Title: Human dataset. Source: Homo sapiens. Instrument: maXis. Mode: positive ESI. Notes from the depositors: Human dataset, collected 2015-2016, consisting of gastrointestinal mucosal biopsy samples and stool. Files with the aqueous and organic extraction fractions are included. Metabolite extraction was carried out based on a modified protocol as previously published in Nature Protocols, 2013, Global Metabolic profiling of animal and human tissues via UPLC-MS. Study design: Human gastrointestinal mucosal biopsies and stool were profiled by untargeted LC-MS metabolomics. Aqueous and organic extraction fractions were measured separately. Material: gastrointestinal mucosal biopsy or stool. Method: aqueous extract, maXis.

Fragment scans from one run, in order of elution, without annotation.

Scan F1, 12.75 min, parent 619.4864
m/z Abundance
619.4868 15
558.0148 30
541.0034 11
540.0056 100
477.9886 39
475.9928 34
457.9834 9
455.9851 19
415.9732 22
413.9806 13
395.9666 8
393.9700 26
353.9535 12
351.9609 12
333.9487 8
331.9519 15
311.9476 11
309.9449 10
289.9483 12
269.9376 9
186.9630 8
167.9987 7

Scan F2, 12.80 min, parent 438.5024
m/z Abundance
438.5002 100
436.3232 11
396.2599 13
395.2950 10
380.2760 11
333.3362 12
313.1656 13
303.3019 14
290.1404 10
229.1573 10
196.9704 11
186.9817 10
186.2187 10
184.0765 11
169.0236 13
162.9073 11
156.9846 14
150.0247 24
149.0237 77
135.9831 12
121.0270 11
97.1066 13

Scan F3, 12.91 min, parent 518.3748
m/z Abundance
475.3029 7
473.3181 13
455.7552 7
443.8039 7
439.7386 8
418.2594 16
417.2517 70
362.1982 17
361.1910 100
329.1755 10
318.9985 10
314.2130 7
307.1083 7
305.1277 26
267.7354 8
249.8560 9
249.0643 7
213.9590 7
183.1149 9
158.9658 7
131.0495 10
121.0992 8

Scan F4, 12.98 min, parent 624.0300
m/z Abundance
624.0324 3
622.0262 100
558.0129 5
541.0046 2
540.0023 15
477.9871 7
475.9913 4
455.9848 5
415.9711 3
413.9745 3
393.9675 4
331.9543 2

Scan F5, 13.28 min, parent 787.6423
m/z Abundance
606.5773 8
605.5836 21
604.5756 2
603.5614 5
601.6210 3
354.3177 2
352.3053 2
265.2617 3
265.1925 2
234.7307 2
186.0863 5
185.1260 2
185.0847 12
184.0822 100
178.7794 2
173.0242 2
97.1117 2

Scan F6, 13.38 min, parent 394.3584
m/z Abundance
394.3582 100
392.0716 1
372.4020 1
324.2703 1
323.2739 4
322.2630 3
307.7311 1
283.2297 1
282.2306 1
255.7363 1
251.1729 1
211.1456 1
201.0568 1
199.0039 1
184.8951 1
171.0391 1
162.0788 1
135.1053 2
134.1007 16
126.9784 1
107.0691 1
102.9461 1

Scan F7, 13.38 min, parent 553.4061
m/z Abundance
553.4041 54
551.3704 6
510.2304 6
501.3385 7
367.9922 8
318.3132 8
315.1874 13
314.1875 16
313.1904 100
312.7765 6
285.2271 7
263.2074 17
246.0983 8
233.2025 6
220.9610 7
205.1134 7
184.8961 9
162.9099 12
158.9684 8
123.0909 6
115.1300 7
109.1023 7

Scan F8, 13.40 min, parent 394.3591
m/z Abundance
394.3595 100
324.2738 1
323.2701 4
322.2621 5
282.2286 1
135.1041 3
134.1008 17
134.0016 1
133.0913 1

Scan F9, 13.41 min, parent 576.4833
m/z Abundance
532.4207 17
531.4197 34
507.3835 13
346.2216 25
345.2183 46
323.2408 13
292.2133 13
291.2065 28
283.1429 15
273.2333 14
273.1939 29
238.1432 12
185.0331 13
177.1105 12
177.0288 20
124.0190 14
115.0256 32
111.1180 27
106.9957 13
105.9990 16
105.0041 100
97.1058 18

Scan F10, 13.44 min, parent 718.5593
m/z Abundance
650.9327 10
580.3278 11
578.5457 22
577.5353 100
576.5167 29
575.5208 48
573.3050 10
362.9760 9
339.2934 17
337.2835 18
333.3251 11
313.2835 12
308.3033 10
265.2655 9
239.2458 14
185.0844 9
184.0793 26
162.0282 10
135.1196 14
109.1049 10
107.0894 9
95.0917 13

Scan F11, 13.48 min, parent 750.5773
m/z Abundance
611.5630 13
609.5491 12
606.5735 13
391.2995 16
390.2906 50
362.2896 17
361.2930 100
359.2759 20
332.2206 12
310.3194 17
279.2770 17
203.1871 19
184.0812 32
161.1416 15
157.1042 18
139.1152 12
124.0873 11
109.1066 12
107.0915 12
105.0744 16
103.0567 12
95.0887 18

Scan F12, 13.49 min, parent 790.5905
m/z Abundance
788.5386 12
606.5824 20
605.5758 61
605.0800 9
604.5765 14
603.5647 14
502.3440 12
405.8729 9
352.3040 11
342.3181 11
337.2891 14
284.8356 14
265.2664 9
247.2574 9
214.8902 10
185.1089 9
184.0820 100
183.8804 14
151.1537 16
111.0855 10
97.1092 10
63.9003 11

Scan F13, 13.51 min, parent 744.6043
m/z Abundance
701.1889 9
605.5814 36
604.5817 55
603.5756 100
602.5621 33
601.5602 55
341.3297 11
339.3134 27
337.2919 9
308.3128 18
267.2828 12
265.2685 17
204.8622 8
185.1644 10
185.0941 8
184.0851 26
165.1719 12
135.1266 13
125.0107 9
121.1101 9
112.1276 9
71.0096 8

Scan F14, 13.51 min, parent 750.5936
m/z Abundance
611.5818 18
609.5651 18
606.5978 16
391.3013 13
390.3016 44
388.3175 16
387.3201 17
364.2838 15
363.2986 14
362.3000 22
361.2971 100
330.2960 15
292.3148 16
269.2381 13
203.1937 19
201.1744 32
187.1609 12
184.0874 18
147.1285 29
129.0603 18
119.0904 18
91.0596 26

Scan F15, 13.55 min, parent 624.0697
m/z Abundance
624.0660 4
622.0646 100
558.0461 6
540.0353 15
478.0143 6
476.0204 6
456.0108 4
415.9930 3
413.9987 3
393.9923 5
331.9747 4

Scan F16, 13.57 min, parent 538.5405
m/z Abundance
520.5347 3
490.5180 2
283.2919 7
282.2897 20
266.2832 4
265.2818 17
264.2782 100
263.2669 3
262.2628 2
252.2773 15

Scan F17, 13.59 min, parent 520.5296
m/z Abundance
517.4681 7
476.4248 7
381.3219 6
364.1963 7
363.1874 8
351.2626 10
308.1251 7
301.9972 7
282.2894 27
266.9636 7
265.2842 25
264.2799 100
264.2197 7
252.2787 13
250.2645 12
208.9253 9
205.2067 7
185.9256 6
185.9012 7
184.8908 8
167.1533 7
158.9676 6

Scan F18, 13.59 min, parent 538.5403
m/z Abundance
283.2942 4
282.2894 21
265.2830 20
264.2794 100
256.2739 2
253.2825 2
252.2785 13

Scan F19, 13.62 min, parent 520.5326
m/z Abundance
520.5314 7
490.5145 5
487.3453 5
475.3087 5
464.2828 6
364.2017 5
363.1840 9
283.2932 13
282.2922 27
270.8442 5
266.2854 5
265.2799 15
264.2805 100
254.2993 6
252.3129 5
252.2800 9
250.2636 5
231.0763 6
192.9083 5
177.0578 5
113.0067 6
97.1014 5

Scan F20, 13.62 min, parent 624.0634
m/z Abundance
624.0590 3
622.0583 100
558.0433 5
540.0319 14
478.0120 6
476.0134 3
456.0080 3
415.9889 2
413.9980 2
393.9894 5
351.9759 3
331.9697 3

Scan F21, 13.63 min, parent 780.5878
m/z Abundance
780.5868 19
732.2027 6
723.5168 9
722.5144 13
721.5130 11
627.1153 9
598.5131 7
597.5064 19
552.3619 7
537.3332 7
387.3152 7
341.0323 7
315.2545 7
273.1653 7
270.1216 9
248.2556 7
185.0874 10
184.0812 100
146.9877 20
120.0987 11
104.1129 7
97.1054 8

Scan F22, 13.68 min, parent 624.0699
m/z Abundance
624.0717 3
622.0667 100
558.0491 5
541.0399 4
540.0405 15
478.0167 6
476.0224 8
456.0130 4
415.9967 2
414.0014 3
393.9927 6
289.9609 2

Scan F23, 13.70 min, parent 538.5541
m/z Abundance
521.5522 2
520.5403 5
284.3126 2
283.3034 6
282.2979 18
266.2953 3
265.2902 21
264.2863 100
256.2842 4
253.2862 5
252.2859 11

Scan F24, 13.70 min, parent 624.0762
m/z Abundance
624.0779 3
622.0723 100
558.0538 6
541.0449 2
540.0439 16
478.0220 7
476.0281 4
456.0157 4
416.0038 3
414.0076 2
393.9962 3
353.9825 3
331.9751 2

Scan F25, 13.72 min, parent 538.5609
m/z Abundance
520.5478 3
283.3049 6
282.3000 17
265.2911 21
264.3325 2
264.2879 100
253.2889 3
252.2872 13

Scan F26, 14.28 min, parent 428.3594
m/z Abundance
428.3615 100
379.0787 9
359.1383 9
347.1815 8
341.1671 8
339.1251 9
327.2055 9
324.1436 9
315.1632 10
294.9158 9
291.1321 9
271.1054 8
269.7815 13
232.8802 8
191.1654 8
190.8879 8
185.8763 8
158.9539 15
158.0076 8
145.9872 8
104.0000 11
90.9717 9

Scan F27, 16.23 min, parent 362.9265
m/z Abundance
321.1541 9
320.1432 8
277.1355 8
271.1946 8
268.0579 8
226.9509 29
210.0329 10
191.1363 7
178.9828 8
172.0851 15
168.8674 8
165.1248 9
159.9626 7
158.9875 14
158.9630 100
158.8333 7
146.0781 10
132.0689 10
125.0710 10
91.9775 7
90.9787 18
82.1006 7

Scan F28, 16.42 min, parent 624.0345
m/z Abundance
624.0333 3
622.0289 100
558.0149 6
541.0060 3
540.0043 15
477.9885 6
475.9923 4
455.9845 3
415.9723 2
393.9694 3
351.9597 2
331.9548 2

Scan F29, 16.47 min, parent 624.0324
m/z Abundance
624.0321 3
622.0287 100
558.0144 5
541.0079 2
540.0048 13
477.9877 5
475.9908 3
455.9865 3
413.9760 3
393.9691 3
331.9523 2

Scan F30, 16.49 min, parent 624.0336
m/z Abundance
624.0320 2
622.0291 100
558.0174 4
540.0047 13
477.9891 5
475.9929 3
455.9854 3
393.9690 3

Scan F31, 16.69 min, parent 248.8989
m/z Abundance
219.8705 12
204.9386 12
201.8614 15
190.9060 15
190.8753 12
181.1001 13
179.8823 20
178.8751 12
168.9264 13
167.9170 15
157.9072 16
148.0875 24
143.9377 12
133.9695 23
131.0584 12
128.9605 11
128.8965 12
124.9684 13
124.0851 22
115.9585 100
113.9658 15
112.8996 12

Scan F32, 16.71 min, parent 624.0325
m/z Abundance
624.0306 3
622.0286 100
558.0149 5
541.0068 2
540.0050 13
477.9869 6
475.9915 3
455.9861 3
393.9688 3

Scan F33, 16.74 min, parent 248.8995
m/z Abundance
232.9201 14
227.9518 12
224.0015 14
209.8911 12
195.1330 12
185.9295 15
174.8993 18
167.9177 16
167.0687 16
166.1041 13
158.9731 17
158.9205 12
157.8997 14
141.9661 15
133.9684 26
129.9389 13
127.8851 33
124.0878 15
118.9192 15
115.9589 100
113.9617 23
84.0188 13

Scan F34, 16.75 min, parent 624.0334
m/z Abundance
622.0285 100
558.0143 5
541.0060 2
540.0048 15
477.9887 5
475.9917 3
455.9850 3
415.9714 2
413.9749 2
393.9695 4
331.9515 2

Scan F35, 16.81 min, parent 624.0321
m/z Abundance
624.0310 3
622.0286 100
558.0151 4
540.0048 14
477.9879 6
475.9917 3
455.9863 3
415.9713 2
393.9691 3
331.9526 2

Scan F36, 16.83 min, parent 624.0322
m/z Abundance
622.0286 100
558.0142 4
540.0042 13
477.9876 4
475.9915 3
455.9845 3
415.9706 2
393.9691 3
331.9532 3
289.9419 2

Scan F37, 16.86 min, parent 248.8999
m/z Abundance
214.9086 11
212.8910 10
192.9179 13
189.8764 10
183.9251 16
182.9989 11
172.0044 11
167.9200 11
165.9134 20
161.0954 10
154.0049 11
151.9912 11
141.9816 10
133.9694 26
131.1130 12
116.9591 12
115.9589 100
110.9502 10
107.0527 11
101.0016 11
88.9654 10
68.0674 11

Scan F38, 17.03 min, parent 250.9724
m/z Abundance
226.8401 9
221.8828 7
208.8833 8
206.8872 7
204.9959 7
200.8842 7
190.9191 9
185.9259 10
177.9154 8
169.9047 8
167.9149 12
166.9432 9
162.8819 7
154.0225 7
150.9664 7
146.0707 7
143.8593 8
133.9686 34
116.9579 11
115.9598 100
114.9622 7
113.9624 8
